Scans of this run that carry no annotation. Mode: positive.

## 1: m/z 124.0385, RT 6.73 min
Product m/z	124.0392	92.0715
INTENSITY	100.0	2.1

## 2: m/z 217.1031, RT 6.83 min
Product m/z	217.1046	207.0530	206.9833	201.1411	194.8856	193.0155	192.9679	176.9729	170.9831	153.9365	133.9294	129.9816	121.1021
INTENSITY	100.0	13.9	10.6	8.2	12.7	19.6	7.3	9.8	7.8	7.8	17.6	17.6	10.6

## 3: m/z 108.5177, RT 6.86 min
Product m/z	87.0040	78.1123	77.9961
INTENSITY	100.0	21.9	19.8

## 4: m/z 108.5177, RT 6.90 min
Product m/z	108.5163	105.0277	100.0155	98.5895	98.5130	97.5148	87.5039	87.0041
INTENSITY	20.1	15.0	14.6	6.9	100.0	22.3	13.1	24.5

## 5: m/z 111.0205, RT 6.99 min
Product m/z	109.0193	106.0157	105.0190	100.0135	99.0153	97.0086	96.0097	88.0916	88.0247	88.0054	87.0021	79.0000
INTENSITY	19.8	21.7	10.8	59.2	86.0	85.4	100.0	26.8	17.8	56.7	21.7	17.8

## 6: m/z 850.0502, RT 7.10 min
Product m/z	850.0488	826.9299	810.0062	809.0280	808.9558	808.0010	794.4597	784.3738	766.4255	727.6856	717.0091	695.9843	675.9869	606.6001	600.2524	599.3390	589.5394	543.9633	472.9360	451.9553	417.3554	384.8156	369.1904	357.9434	356.8602	353.0173	301.1143	300.9249	276.1620	241.1496	238.1165	200.0917	183.9544	181.1049	167.9407	155.9910
INTENSITY	35.0	8.4	9.0	11.8	6.9	100.0	8.7	10.0	7.2	6.6	6.1	7.2	24.0	6.9	6.6	6.6	6.9	6.4	8.4	15.9	6.4	6.1	8.4	6.1	6.6	6.9	7.2	5.9	7.4	8.2	6.1	6.6	6.4	5.9	7.4	5.9

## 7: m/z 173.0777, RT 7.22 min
Product m/z	173.0760	167.9787	165.9753	156.9803	150.0045	149.9376	131.9510	131.9296	130.0452	127.0801	117.9654	117.0015	108.9517	90.8921
INTENSITY	100.0	11.8	13.3	11.0	9.9	8.0	9.9	8.7	8.7	9.9	8.7	5.3	9.9	9.5

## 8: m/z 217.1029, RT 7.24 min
Product m/z	217.1040	193.1283	184.0907	180.9427	176.9516	174.9482	158.9971	155.9061	153.9379	152.9764	151.9456	135.9257	132.9895	98.9833	97.9909
INTENSITY	100.0	22.9	8.3	9.4	4.5	10.9	12.0	7.9	10.5	10.5	9.8	15.4	13.5	9.0	7.9

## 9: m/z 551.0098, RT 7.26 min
Product m/z	541.4929	540.0115	539.0029	536.9962	533.5292	530.9944	530.9125	529.9899	528.9905	527.9955	526.9927	525.9960	517.0124	510.9697	509.0942	507.4993	497.4936	490.3481	445.3917	426.3163	425.2716	415.0243	412.0146	408.9861	407.9224	381.0107	365.2179	363.9946	300.9982	251.9839	247.9314	155.0093	133.9768	117.9573	95.0125	81.0718
INTENSITY	9.0	9.8	10.9	21.9	13.3	17.6	10.2	10.2	19.9	100.0	58.2	13.7	15.2	12.5	8.6	10.5	10.9	10.9	8.6	11.3	9.8	12.5	9.4	9.0	11.7	17.2	13.7	12.5	12.5	9.8	18.4	10.9	10.5	10.9	20.3	10.5

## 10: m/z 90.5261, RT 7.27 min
Product m/z	88.0224	88.0063	87.0038	79.0201
INTENSITY	27.0	12.5	100.0	22.6

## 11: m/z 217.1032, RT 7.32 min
Product m/z	217.1040	214.9166	204.8799	201.0175	200.9677	195.9766	194.9836	192.9577	191.9658	184.9958	175.9915	174.9780	174.9569	159.0048	151.9409	151.0851	149.0134	134.8866	133.9276	90.9785
INTENSITY	100.0	11.1	4.8	7.4	6.7	6.3	7.0	13.7	7.0	6.3	11.1	7.8	14.1	20.4	7.4	9.6	8.9	10.4	17.4	8.9

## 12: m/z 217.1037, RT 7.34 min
Product m/z	217.1045	209.8943	208.9674	205.1421	203.9450	198.9739	195.0354	192.9726	191.0341	177.9326	176.9927	167.0049	151.9828	151.9403	143.0832	134.9592	133.9280	133.8964	125.1342	124.0858	98.9733
INTENSITY	100.0	10.6	8.3	6.4	6.7	11.2	10.6	3.8	9.3	6.1	6.4	6.4	6.7	6.4	3.8	7.7	14.7	6.1	6.7	8.3	7.4

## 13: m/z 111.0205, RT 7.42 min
Product m/z	109.0180	108.0079	107.0133	106.0135	100.0119	99.0123	98.0066	97.0328	97.0094	96.0119	92.0052	89.0029	88.0284	88.0056	87.0051	79.9981	79.0189	78.9991	77.9995
INTENSITY	34.7	24.5	23.8	59.9	40.8	41.5	60.5	34.0	87.1	16.3	20.4	17.7	26.5	61.2	100.0	22.4	22.4	52.4	20.4

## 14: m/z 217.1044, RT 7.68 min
Product m/z	217.1036	213.0428	210.9293	198.9553	195.9758	194.9822	190.9928	181.0063	174.9912	174.9618	153.9368	143.0557	135.9278	133.9261	131.0038	128.9491
INTENSITY	100.0	10.2	9.9	5.9	10.9	6.3	6.6	8.6	10.6	17.2	6.6	5.9	17.2	31.0	8.3	6.6

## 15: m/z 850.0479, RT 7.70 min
Product m/z	850.0566	845.0121	838.8671	809.0102	808.0029	806.5001	806.1605	797.6202	712.1275	711.2634	707.5843	705.3376	703.6061	693.9769	675.9836	667.6586	666.6951	658.3745	625.3720	563.9642	478.7888	452.8329	431.9458	391.9286	374.7559	338.9204	267.1397	266.8057	257.9339	245.9449	213.9761	194.9844	173.9963	153.1462	133.0007	110.0751
INTENSITY	25.9	8.6	8.6	27.7	100.0	5.9	6.2	5.9	5.7	7.0	10.8	5.5	6.4	5.9	26.4	5.5	6.2	5.9	6.6	5.9	5.5	6.2	5.9	6.4	6.8	5.5	5.9	5.5	6.2	6.6	7.9	7.0	6.8	7.0	6.6	9.0

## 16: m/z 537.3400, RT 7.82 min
Product m/z	537.3394	535.2235	534.9460	517.3828	509.9852	509.8417	498.5092	494.5645	494.1558	494.0172	493.7498	488.5502	476.4980	472.0040	469.4651	455.3166	452.9015	451.7367	451.4952	415.9491	408.7520	363.3007	361.0115	335.7731	325.2722	310.9578	293.8508	269.0846	265.1398	257.0256	248.0487	233.0214	184.9621	180.9140	155.1028	154.9310
INTENSITY	100.0	5.7	5.5	5.9	5.1	6.4	10.1	9.0	4.8	4.8	5.5	5.9	8.1	5.7	6.2	7.0	7.5	4.8	4.8	6.4	5.1	7.9	6.4	6.2	6.2	6.4	4.8	5.5	5.3	7.7	5.1	5.9	4.8	7.9	5.9	5.3

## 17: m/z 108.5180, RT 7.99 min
Product m/z	105.0300	99.9539	98.0152	97.0096	96.0091	95.9974	87.0052	77.9999
INTENSITY	39.4	27.7	29.8	27.7	52.1	45.8	100.0	74.5

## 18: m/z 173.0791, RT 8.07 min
Product m/z	173.0770	167.9677	158.1406	155.9680	153.9527	151.9485	150.9435	150.0079	149.9604	148.9967	132.0025	131.9241	125.9671	123.9766	97.0650	79.1010
INTENSITY	100.0	9.8	4.7	8.1	9.1	8.4	6.1	6.8	6.1	4.4	8.4	15.2	8.1	8.4	11.8	9.1

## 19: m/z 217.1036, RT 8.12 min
Product m/z	217.1042	206.9184	193.0047	191.9331	182.1147	177.0061	176.9523	174.9544	159.0043	153.9356	146.9996	140.0011	134.9322	133.9312
INTENSITY	100.0	7.2	10.2	8.7	12.6	15.4	6.3	19.3	6.3	7.5	7.2	7.8	6.9	20.2

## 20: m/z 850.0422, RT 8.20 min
Product m/z	850.0446	848.5368	845.4797	831.2418	827.9835	827.9084	821.6307	810.9537	809.0027	808.0020	795.9874	732.8111	729.9349	707.3749	704.3337	675.9738	661.1554	654.3391	599.7694	591.5286	545.9559	518.4072	462.7039	431.7449	430.7519	423.0163	418.7956	415.2080	401.3441	376.3338	374.8200	368.6988	364.3547	334.9113	299.9604	268.9207
INTENSITY	69.8	12.6	9.4	8.2	8.5	11.6	8.5	10.4	32.1	100.0	9.1	13.8	8.5	8.5	8.2	10.7	15.1	11.6	10.1	10.1	11.6	11.3	8.2	11.0	9.1	8.8	7.9	8.2	9.4	8.5	9.1	10.7	7.9	14.8	8.5	8.2

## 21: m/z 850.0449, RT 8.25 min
Product m/z	850.0489	848.4295	831.5169	808.9889	808.0033	786.4772	783.4239	781.9714	762.4236	727.3254	723.9659	722.9610	709.3659	678.5258	675.9860	647.8785	615.8770	614.3110	591.0308	590.5159	583.9557	569.1052	525.2451	523.9594	490.6780	454.0984	389.1709	363.2392	360.9966	360.0774	339.9556	336.9770	310.3106	242.1822	200.1117	164.9238
INTENSITY	39.7	5.8	6.1	12.6	100.0	5.6	5.6	6.1	6.7	6.1	5.6	6.1	10.1	5.8	15.7	5.6	6.7	7.2	5.6	5.6	5.6	5.4	5.8	10.1	5.6	7.2	7.2	5.4	7.4	7.2	6.5	5.8	5.4	5.6	5.4	7.2

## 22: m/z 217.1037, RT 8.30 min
Product m/z	217.1026	212.9913	212.9184	210.9217	202.1407	198.9746	195.0144	192.9053	179.1241	177.0110	176.9867	176.9498	175.8144	174.9553	168.1955	168.0231	158.0143	151.9467	133.9622	133.9310	130.9996
INTENSITY	100.0	8.5	10.9	9.1	18.4	6.3	5.4	3.6	4.2	17.8	10.0	9.1	6.6	14.5	4.5	3.6	9.4	21.8	6.0	14.2	10.9

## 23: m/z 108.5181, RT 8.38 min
Product m/z	105.0162	101.0164	87.0071	82.9978
INTENSITY	45.2	33.3	100.0	32.3

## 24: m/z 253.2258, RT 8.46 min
Product m/z	253.2252	245.2101	244.8873	230.9839	213.0145	210.9280	190.9571	186.9372	147.0608	142.9561	104.1062
INTENSITY	100.0	3.3	3.6	14.8	7.7	14.5	7.1	8.0	6.2	6.8	4.2

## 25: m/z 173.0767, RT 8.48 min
Product m/z	173.0760	167.9520	167.0026	166.9746	159.9528	156.9741	155.9664	153.9565	151.0242	150.9671	149.9371	148.9749	133.9259	131.9510	131.9297	130.9676	129.9850	112.9541	90.9453
INTENSITY	100.0	10.7	14.6	10.2	6.3	10.7	14.1	18.4	14.1	8.7	31.1	13.1	45.1	11.7	21.9	13.1	13.1	16.0	5.3

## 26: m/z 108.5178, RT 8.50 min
Product m/z	105.0273	96.0106	87.0054	86.0221
INTENSITY	31.7	73.2	100.0	23.2

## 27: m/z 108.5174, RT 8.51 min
Product m/z	102.0807	96.0229	95.0307	87.0049	82.9952	77.9988
INTENSITY	21.7	40.6	55.1	100.0	42.0	75.3

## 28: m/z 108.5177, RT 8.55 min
Product m/z	100.0122	96.9996	93.0263	90.9442	87.0047
INTENSITY	22.6	17.5	32.8	14.6	100.0

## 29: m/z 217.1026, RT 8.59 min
Product m/z	217.1023	197.9164	194.0759	192.9634	176.9724	176.9512	176.9242	156.8897	155.9647	154.9341	151.9415	135.9249	133.9294	131.0030
INTENSITY	100.0	11.2	9.7	7.5	13.5	11.2	4.1	7.5	12.4	9.7	4.1	7.5	23.6	14.2

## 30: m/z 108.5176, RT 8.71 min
Product m/z	106.0147	100.0444	96.0139	87.0050	86.0083	76.9996
INTENSITY	13.4	5.4	26.7	100.0	12.9	18.3

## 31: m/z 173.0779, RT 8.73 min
Product m/z	173.0782	153.9594	149.9401	146.0457	133.9308	132.1014	132.0023	131.9305	130.9469
INTENSITY	100.0	7.9	16.9	4.3	24.8	10.6	11.0	11.0	11.4

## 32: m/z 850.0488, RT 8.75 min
Product m/z	850.0555	847.9471	835.1903	832.0722	828.9890	812.9656	809.0375	808.0044	794.3906	781.1503	770.8436	706.4179	679.0828	677.9770	676.2975	675.9753	655.9741	644.4784	589.5096	583.9850	572.7627	563.9780	537.5760	523.4666	494.0318	491.9558	471.9591	454.7383	404.0912	403.1200	396.1076	339.8951	251.9108	245.9402	227.9837	184.0737
INTENSITY	38.3	7.7	7.7	7.7	7.4	7.4	15.4	100.0	8.0	10.4	7.7	7.7	7.7	10.1	8.6	23.1	7.7	8.6	10.4	8.0	9.5	7.7	8.3	10.7	7.7	9.2	7.7	11.6	9.2	8.6	8.9	11.0	8.3	9.5	7.7	10.1

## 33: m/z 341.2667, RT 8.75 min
Product m/z	341.2707	338.7710	328.6968	317.1933	314.9098	296.2032	290.9268	276.8080	274.9983	274.9003	273.9777	261.9615	260.7563	259.3162	258.9347	241.0018	234.9597	221.0066	218.9176	218.0160	208.9930	205.1193	196.8679	167.0179	165.1274	164.9171	156.9418	137.0533	118.9708
INTENSITY	100.0	15.6	8.5	18.6	10.1	13.1	8.0	13.6	11.6	11.1	11.1	10.6	9.0	5.5	25.6	10.6	8.5	13.1	18.6	15.1	6.5	20.6	11.6	12.1	14.1	8.5	10.1	12.1	16.1

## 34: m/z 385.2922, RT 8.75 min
Product m/z	385.2911	383.3347	383.2763	383.2396	383.2015	365.8932	361.7778	359.3468	350.8126	344.8749	335.2906	332.2238	330.8926	314.9079	302.9353	284.8125	272.0767	267.1568	264.9817	264.8834	255.9264	202.8533	195.0099	192.9967	174.9954	164.0423	144.9886	143.0376	140.9937	98.9874
INTENSITY	100.0	8.5	4.4	7.6	6.6	3.8	6.6	7.4	5.7	5.7	5.2	9.8	6.8	3.6	4.1	7.4	3.8	4.9	6.3	5.7	5.5	7.6	5.2	8.7	7.4	4.4	6.6	7.4	9.0	4.6

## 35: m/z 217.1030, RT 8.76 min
Product m/z	217.1046	213.9872	209.9754	194.9542	192.9677	192.1313	183.9014	180.9857	177.0105	176.9261	174.9076	152.9324	151.9416	143.9485	139.8872	135.9232	134.9259	133.9644	133.9308	132.9562	80.9491
INTENSITY	100.0	8.6	15.7	5.5	7.8	15.3	5.9	12.9	11.8	9.8	16.9	7.1	6.3	16.9	10.6	18.0	10.2	9.8	26.3	8.6	9.8

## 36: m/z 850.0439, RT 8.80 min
Product m/z	850.0518	846.9109	840.4066	808.9969	808.3664	807.9999	807.1968	791.8607	789.8972	762.1626	727.4736	704.9581	675.9698	655.9738	624.9830	613.6685	566.8851	563.9641	547.6912	543.9557	526.7808	518.9645	473.8270	471.9708	380.3313	365.8562	360.1712	337.9399	320.9107	299.9243	293.2078	264.2665	248.9152	245.9554	232.8923	224.0167
INTENSITY	34.1	5.1	5.1	16.1	5.5	100.0	7.5	5.1	5.1	5.3	8.2	5.3	16.7	6.1	5.1	5.9	5.3	6.7	8.4	15.5	5.1	5.3	5.7	4.9	6.9	5.1	5.9	4.9	6.5	4.9	5.9	4.9	6.3	5.5	5.3	5.7

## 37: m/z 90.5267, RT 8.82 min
Product m/z	88.0250	88.0058	87.0037	79.0197
INTENSITY	41.5	37.4	100.0	11.3

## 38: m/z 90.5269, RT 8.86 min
Product m/z	89.0046	88.0258	87.0050	82.9972	79.0197	78.9992
INTENSITY	14.1	9.0	100.0	11.0	15.2	9.0

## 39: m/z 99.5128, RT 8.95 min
Product m/z	97.0110	96.0089	89.0062	88.0040	87.0064	81.9699
INTENSITY	28.9	29.9	39.2	68.0	100.0	46.4

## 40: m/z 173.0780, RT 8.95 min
Product m/z	173.0772	162.9517	150.0131	149.9756	149.9449	133.9295	131.9303	130.9677	123.9754	120.9684	119.0101	110.9736
INTENSITY	100.0	10.8	6.7	5.6	11.6	35.8	9.7	17.9	12.7	7.8	12.3	7.5

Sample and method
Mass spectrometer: maXis
Run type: blank
Title: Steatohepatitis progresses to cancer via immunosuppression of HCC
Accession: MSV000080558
